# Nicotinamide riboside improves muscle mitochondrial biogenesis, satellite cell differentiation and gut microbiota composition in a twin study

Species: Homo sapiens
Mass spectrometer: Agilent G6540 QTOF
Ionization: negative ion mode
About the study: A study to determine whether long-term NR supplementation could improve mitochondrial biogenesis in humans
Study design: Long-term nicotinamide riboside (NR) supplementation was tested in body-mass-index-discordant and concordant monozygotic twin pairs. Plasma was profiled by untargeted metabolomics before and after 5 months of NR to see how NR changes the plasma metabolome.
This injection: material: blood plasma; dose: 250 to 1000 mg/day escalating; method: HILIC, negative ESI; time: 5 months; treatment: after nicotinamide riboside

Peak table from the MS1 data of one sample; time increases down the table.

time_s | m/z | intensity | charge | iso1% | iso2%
248 | 736.997 | 8.3e2 | - | - | -
248 | 741.001 | 8.1e2 | - | - | -
249 | 424.992 | 1.2e3 | - | - | -
249 | 468.994 | 1.1e3 | - | - | -
249 | 362.993 | 1.1e3 | - | - | -
249 | 679.007 | 1.1e3 | - | - | -
249 | 505.000 | 1.1e3 | - | - | -
249 | 555.002 | 1.1e3 | - | - | -
249 | 230.989 | 1.1e3 | - | - | -
249 | 646.999 | 1.0e3 | 1 | 44 | -
249 | 338.991 | 1.0e3 | - | - | -
249 | 673.004 | 9.3e2 | - | - | -
249 | 637.002 | 9.2e2 | - | - | -
249 | 238.994 | 8.1e2 | - | - | -
249 | 302.991 | 8.1e2 | - | - | -
249 | 350.988 | 1.2e3 | - | - | -
249 | 430.996 | 1.2e3 | - | - | -
249 | 653.000 | 1.2e3 | - | - | -
249 | 450.993 | 1.1e3 | - | - | -
249 | 366.999 | 1.1e3 | - | - | -
249 | 613.003 | 1.1e3 | - | - | -
249 | 406.995 | 1.1e3 | - | - | -
249 | 487.000 | 1.0e3 | - | - | -
249 | 719.007 | 1.0e3 | - | - | -
249 | 676.999 | 1.0e3 | - | - | -
249 | 617.002 | 9.6e2 | - | - | -
249 | 632.998 | 9.5e2 | - | - | -
249 | 628.994 | 9.3e2 | - | - | -
249 | 757.008 | 9.3e2 | - | - | -
249 | 787.005 | 9.2e2 | - | - | -
249 | 739.003 | 9.1e2 | - | - | -
249 | 669.008 | 9.1e2 | - | - | -
249 | 476.997 | 9.1e2 | - | - | -
249 | 449.000 | 9.0e2 | - | - | -
249 | 723.005 | 8.6e2 | - | - | -
249 | 396.996 | 8.6e2 | - | - | -
249 | 731.005 | 8.5e2 | - | - | -
249 | 320.996 | 8.4e2 | - | - | -
250 | 386.995 | 1.1e3 | - | - | -
250 | 682.998 | 1.0e3 | - | - | -
250 | 578.997 | 1.0e3 | - | - | -
250 | 775.003 | 1.0e3 | - | - | -
250 | 780.996 | 1.0e3 | - | - | -
250 | 777.004 | 9.7e2 | - | - | -
250 | 399.001 | 9.7e2 | - | - | -
250 | 533.005 | 9.6e2 | - | - | -
250 | 429.000 | 9.5e2 | - | - | -
250 | 697.004 | 9.2e2 | - | - | -
250 | 621.005 | 9.0e2 | - | - | -
250 | 594.995 | 8.7e2 | - | - | -
250 | 769.002 | 8.3e2 | - | - | -
251 | 454.994 | 1.1e3 | - | - | -
251 | 627.000 | 1.1e3 | - | - | -
251 | 259.001 | 1.1e3 | - | - | -
251 | 837.009 | 9.9e2 | - | - | -
251 | 639.005 | 9.8e2 | - | - | -
251 | 448.994 | 9.2e2 | - | - | -
251 | 372.999 | 9.1e2 | - | - | -
251 | 588.998 | 9.1e2 | - | - | -
251 | 831.014 | 8.3e2 | - | - | -
251 | 543.001 | 8.3e2 | - | - | -
251 | 698.995 | 1.1e3 | - | - | -
251 | 570.993 | 1.1e3 | - | - | -
251 | 252.992 | 1.0e3 | - | - | -
251 | 687.004 | 1.0e3 | - | - | -
251 | 262.995 | 1.0e3 | - | - | -
251 | 524.994 | 1.0e3 | - | - | -
251 | 530.997 | 1.0e3 | - | - | -
251 | 797.002 | 1.0e3 | - | - | -
251 | 534.994 | 1.0e3 | - | - | -
251 | 705.000 | 9.5e2 | - | - | -
251 | 599.000 | 9.1e2 | - | - | -
251 | 285.001 | 9.0e2 | - | - | -
251 | 783.005 | 9.0e2 | - | - | -
251 | 360.996 | 8.9e2 | - | - | -
251 | 799.005 | 8.3e2 | - | - | -
252 | 446.999 | 1.1e3 | - | - | -
252 | 180.989 | 1.1e3 | - | - | -
252 | 657.003 | 1.1e3 | - | - | -
252 | 727.004 | 1.1e3 | - | - | -
252 | 743.004 | 1.0e3 | - | - | -
252 | 480.996 | 1.0e3 | - | - | -
252 | 452.996 | 1.0e3 | - | - | -
252 | 600.999 | 9.9e2 | - | - | -
252 | 292.988 | 9.9e2 | - | - | -
252 | 630.999 | 9.8e2 | - | - | -
252 | 717.000 | 9.6e2 | - | - | -
252 | 538.999 | 9.6e2 | - | - | -
252 | 763.010 | 9.4e2 | - | - | -
252 | 635.002 | 9.3e2 | - | - | -
252 | 803.006 | 8.7e2 | - | - | -
252 | 364.994 | 1.1e3 | - | - | -
252 | 569.002 | 1.1e3 | - | - | -
252 | 550.994 | 1.0e3 | - | - | -
252 | 609.000 | 1.0e3 | - | - | -
252 | 603.000 | 9.4e2 | - | - | -
252 | 130.993 | 9.2e2 | - | - | -
252 | 291.005 | 9.0e2 | - | - | -
252 | 827.005 | 8.8e2 | - | - | -
252 | 755.003 | 8.7e2 | - | - | -
252 | 348.999 | 8.5e2 | - | - | -
253 | 334.995 | 1.3e3 | - | - | -
253 | 488.994 | 1.2e3 | - | - | -
253 | 566.998 | 1.1e3 | - | - | -
253 | 435.002 | 1.0e3 | - | - | -
253 | 294.989 | 1.0e3 | - | - | -
253 | 484.999 | 9.9e2 | - | - | -
253 | 701.003 | 8.5e2 | - | - | -
253 | 460.997 | 8.5e2 | - | - | -
254 | 346.997 | 1.2e3 | - | - | -
254 | 610.994 | 9.0e2 | - | - | -
254 | 690.997 | 8.8e2 | - | - | -
254 | 649.007 | 8.8e2 | - | - | -
254 | 463.001 | 8.6e2 | - | - | -
254 | 771.007 | 8.6e2 | - | - | -
254 | 725.001 | 8.5e2 | - | - | -
254 | 410.998 | 8.4e2 | - | - | -
254 | 883.006 | 8.3e2 | - | - | -
254 | 663.004 | 1.2e3 | - | - | -
254 | 520.998 | 1.2e3 | - | - | -
254 | 302.992 | 1.1e3 | - | - | -
254 | 518.999 | 1.0e3 | - | - | -
254 | 312.990 | 9.8e2 | - | - | -
254 | 547.000 | 9.7e2 | - | - | -
254 | 689.003 | 9.7e2 | - | - | -
254 | 620.998 | 8.2e2 | - | - | -
255 | 338.997 | 1.1e3 | - | - | -
255 | 655.002 | 1.0e3 | - | - | -
255 | 342.990 | 9.2e2 | - | - | -
255 | 556.997 | 9.8e2 | - | - | -
255 | 712.998 | 9.4e2 | - | - | -
255 | 698.996 | 8.6e2 | - | - | -
255 | 572.991 | 8.3e2 | - | - | -
255 | 230.988 | 8.3e2 | - | - | -
256 | 512.998 | 1.1e3 | - | - | -
256 | 394.985 | 1.1e3 | - | - | -
256 | 280.986 | 1.0e3 | - | - | -
256 | 420.998 | 1.0e3 | - | - | -
256 | 588.991 | 1.0e3 | - | - | -
256 | 714.998 | 8.6e2 | - | - | -
257 | 474.994 | 1.2e3 | - | - | -
257 | 585.000 | 1.1e3 | - | - | -
257 | 296.998 | 9.3e2 | - | - | -
257 | 685.000 | 8.4e2 | - | - | -
257 | 422.991 | 9.2e2 | - | - | -
257 | 228.991 | 8.5e2 | - | - | -
258 | 779.003 | 8.8e2 | - | - | -
258 | 428.992 | 8.0e2 | - | - | -
258 | 226.995 | 1.2e3 | - | - | -
258 | 701.007 | 1.0e3 | - | - | -
258 | 340.999 | 9.7e2 | - | - | -
258 | 362.991 | 8.8e2 | - | - | -
258 | 412.993 | 8.2e2 | - | - | -
259 | 511.000 | 9.8e2 | - | - | -
259 | 697.007 | 9.1e2 | - | - | -
259 | 322.993 | 9.0e2 | - | - | -
259 | 314.994 | 8.8e2 | - | - | -
259 | 677.006 | 8.3e2 | - | - | -
259 | 320.996 | 8.0e2 | - | - | -
260 | 454.997 | 9.5e2 | - | - | -
260 | 584.993 | 8.4e2 | - | - | -
260 | 463.002 | 1.2e3 | - | - | -
260 | 465.002 | 9.8e2 | - | - | -
260 | 484.992 | 9.1e2 | - | - | -
260 | 673.002 | 8.2e2 | - | - | -
261 | 468.998 | 1.2e3 | - | - | -
261 | 624.996 | 9.6e2 | - | - | -
261 | 380.997 | 8.4e2 | - | - | -
262 | 466.997 | 1.1e3 | - | - | -
262 | 356.992 | 9.6e2 | - | - | -
262 | 340.998 | 9.1e2 | - | - | -
262 | 316.988 | 8.9e2 | - | - | -
262 | 280.991 | 8.7e2 | - | - | -
262 | 613.002 | 8.2e2 | - | - | -
263 | 490.995 | 1.2e3 | - | - | -
263 | 414.996 | 9.7e2 | - | - | -
263 | 430.994 | 9.5e2 | - | - | -
263 | 693.002 | 8.6e2 | - | - | -
263 | 875.007 | 8.1e2 | - | - | -
263 | 733.004 | 1.0e3 | - | - | -
263 | 366.996 | 1.0e3 | - | - | -
263 | 398.995 | 9.7e2 | - | - | -
263 | 434.994 | 9.1e2 | - | - | -
263 | 560.998 | 8.2e2 | - | - | -
263 | 815.006 | 8.0e2 | - | - | -
264 | 383.000 | 1.1e3 | - | - | -
264 | 432.999 | 1.1e3 | - | - | -
264 | 452.996 | 1.1e3 | - | - | -
264 | 292.992 | 9.8e2 | - | - | -
264 | 404.997 | 9.6e2 | - | - | -
264 | 476.994 | 9.4e2 | - | - | -
264 | 534.996 | 9.3e2 | - | - | -
264 | 575.003 | 8.5e2 | - | - | -
264 | 510.997 | 8.1e2 | - | - | -
264 | 679.005 | 8.0e2 | - | - | -
265 | 304.990 | 1.2e3 | - | - | -
265 | 621.001 | 9.7e2 | - | - | -
265 | 589.000 | 9.2e2 | - | - | -
265 | 592.997 | 8.7e2 | - | - | -
265 | 502.995 | 8.6e2 | - | - | -
